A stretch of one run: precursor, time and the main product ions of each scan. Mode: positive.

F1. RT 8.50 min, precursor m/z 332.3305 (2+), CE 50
80.9477/27%; 90.9765/5%; 91.0541/100%; 92.0576/10%; 180.3206/3%; 180.7238/3%; 204.9305/3%; 222.7439/3%; 240.2688/26%; 241.2727/6%; 302.5763/3%; 332.3310/62%; 525.4154/3%

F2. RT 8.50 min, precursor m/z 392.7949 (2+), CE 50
82.9448/100%; 127.9344/57%; 314.0691/58%; 343.9599/66%

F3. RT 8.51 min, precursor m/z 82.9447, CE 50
42.0338/77%; 49.6468/3%; 65.5087/3%; 82.9448/100%

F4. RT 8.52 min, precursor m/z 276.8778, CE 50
57.0224/36%; 80.9479/100%; 82.9451/84%; 106.0508/32%; 191.1860/38%

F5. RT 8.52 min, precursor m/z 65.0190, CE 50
49.9808/90%; 51.2503/83%; 52.1789/79%; 61.2172/100%

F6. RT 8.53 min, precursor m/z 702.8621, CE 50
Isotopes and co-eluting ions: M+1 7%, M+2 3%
90.9765/100%; 115.1355/3%; 158.9642/40%; 197.8919/2%; 226.9515/86%; 362.9270/3%; 414.1973/3%; 468.2636/3%; 515.8502/3%

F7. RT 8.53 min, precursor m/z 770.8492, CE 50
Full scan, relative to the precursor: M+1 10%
90.9765/100%; 158.9641/48%; 226.9514/97%; 362.9249/8%

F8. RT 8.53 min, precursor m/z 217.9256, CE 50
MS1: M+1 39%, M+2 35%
48.8086/19%; 65.5998/17%; 75.5010/19%; 80.9476/100%; 94.7312/19%; 97.2483/19%; 130.9138/18%; 146.6606/21%

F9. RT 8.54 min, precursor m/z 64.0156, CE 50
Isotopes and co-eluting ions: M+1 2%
47.4513/9%; 47.6304/9%; 64.0157/100%

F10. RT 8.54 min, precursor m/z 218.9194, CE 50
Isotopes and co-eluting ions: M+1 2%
82.9448/100%; 90.9765/18%

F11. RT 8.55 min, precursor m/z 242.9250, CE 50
50.8274/71%; 152.6137/59%; 174.9447/61%; 177.3318/62%; 212.7806/65%; 228.4270/100%

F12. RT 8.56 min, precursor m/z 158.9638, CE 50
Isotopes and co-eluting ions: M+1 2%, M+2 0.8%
90.9766/100%

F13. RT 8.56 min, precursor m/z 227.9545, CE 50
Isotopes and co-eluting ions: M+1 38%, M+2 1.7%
76.8793/4%; 90.9765/100%; 91.9800/51%; 98.0747/5%

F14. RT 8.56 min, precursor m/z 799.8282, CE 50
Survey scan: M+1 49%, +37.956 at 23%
90.9770/100%; 117.0278/88%; 226.9529/84%; 457.8268/70%

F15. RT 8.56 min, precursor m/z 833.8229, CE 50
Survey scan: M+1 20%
90.9767/100%; 94.0496/45%; 158.8112/41%; 158.9646/81%; 226.9507/79%; 231.2932/43%; 311.3889/44%; 527.4179/42%; 597.5880/43%; 832.2094/43%

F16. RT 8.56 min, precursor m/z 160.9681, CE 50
45.7832/68%; 54.2095/93%; 59.7786/82%; 78.2243/100%; 80.4555/94%; 98.9550/82%; 143.6762/92%; 156.3032/99%

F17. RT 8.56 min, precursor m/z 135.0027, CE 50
51.5630/97%; 56.2310/90%; 59.0333/90%; 64.4426/92%; 97.6085/87%; 117.4220/86%; 127.7743/100%

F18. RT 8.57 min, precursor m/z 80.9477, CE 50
40.9779/3%; 41.0125/4%; 41.0624/4%; 41.9157/4%; 45.0133/3%; 47.9247/4%; 55.9722/4%; 56.9570/4%; 58.0653/4%; 66.8815/3%; 74.0883/3%; 80.9478/100%

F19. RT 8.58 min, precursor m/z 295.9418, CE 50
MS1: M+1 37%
94.9386/100%; 127.9656/90%; 152.1625/87%; 170.1648/79%

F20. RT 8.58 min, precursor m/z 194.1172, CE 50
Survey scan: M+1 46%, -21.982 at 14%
58.0652/23%; 107.0491/26%; 135.0441/100%; 194.1176/80%

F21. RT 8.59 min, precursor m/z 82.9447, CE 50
42.0338/100%; 49.6978/4%; 50.7326/4%; 51.5087/3%; 60.8712/3%; 82.9450/16%

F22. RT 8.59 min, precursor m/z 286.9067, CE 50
54.7691/86%; 63.2317/90%; 65.1682/78%; 82.9454/100%; 145.3176/95%; 188.2041/92%; 225.4685/89%

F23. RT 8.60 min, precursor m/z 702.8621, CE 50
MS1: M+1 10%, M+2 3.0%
89.9711/5%; 90.9765/85%; 158.9640/38%; 226.9514/100%; 433.4179/4%; 619.1070/3%; 645.8044/4%

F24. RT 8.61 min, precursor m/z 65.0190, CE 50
41.7429/99%; 43.7810/76%; 58.3092/100%

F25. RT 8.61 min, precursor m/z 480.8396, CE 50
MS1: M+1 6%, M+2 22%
53.0766/44%; 80.9477/54%; 82.9450/85%; 90.9767/100%; 98.1049/41%; 196.9968/47%; 265.8945/46%; 438.2655/50%

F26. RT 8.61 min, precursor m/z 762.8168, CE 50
82.9447/52%; 90.9767/100%; 158.9650/50%; 190.8063/31%; 218.9209/73%; 226.9513/85%; 282.2806/26%; 707.2258/35%

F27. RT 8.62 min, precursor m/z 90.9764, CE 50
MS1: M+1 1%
77.2562/21%; 80.0777/22%; 83.0853/21%; 90.9765/100%

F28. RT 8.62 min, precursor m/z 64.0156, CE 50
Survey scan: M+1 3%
46.1099/25%; 51.7538/26%; 64.0158/100%

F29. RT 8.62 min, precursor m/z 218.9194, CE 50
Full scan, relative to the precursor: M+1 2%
82.9448/100%; 90.9766/16%; 115.1149/7%; 162.4477/7%; 163.4808/8%; 192.5327/7%

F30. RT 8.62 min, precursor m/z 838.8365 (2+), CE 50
158.9638/45%; 179.5141/9%; 226.9510/100%; 228.4289/12%; 362.9271/25%; 430.9128/13%

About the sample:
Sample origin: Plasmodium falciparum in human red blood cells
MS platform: Thermo Orbitrap Exploris 240
Dose: 41 µM
Strain: PfD7-GFP
Health: infected
Time: 12 h
Material: red blood cells
This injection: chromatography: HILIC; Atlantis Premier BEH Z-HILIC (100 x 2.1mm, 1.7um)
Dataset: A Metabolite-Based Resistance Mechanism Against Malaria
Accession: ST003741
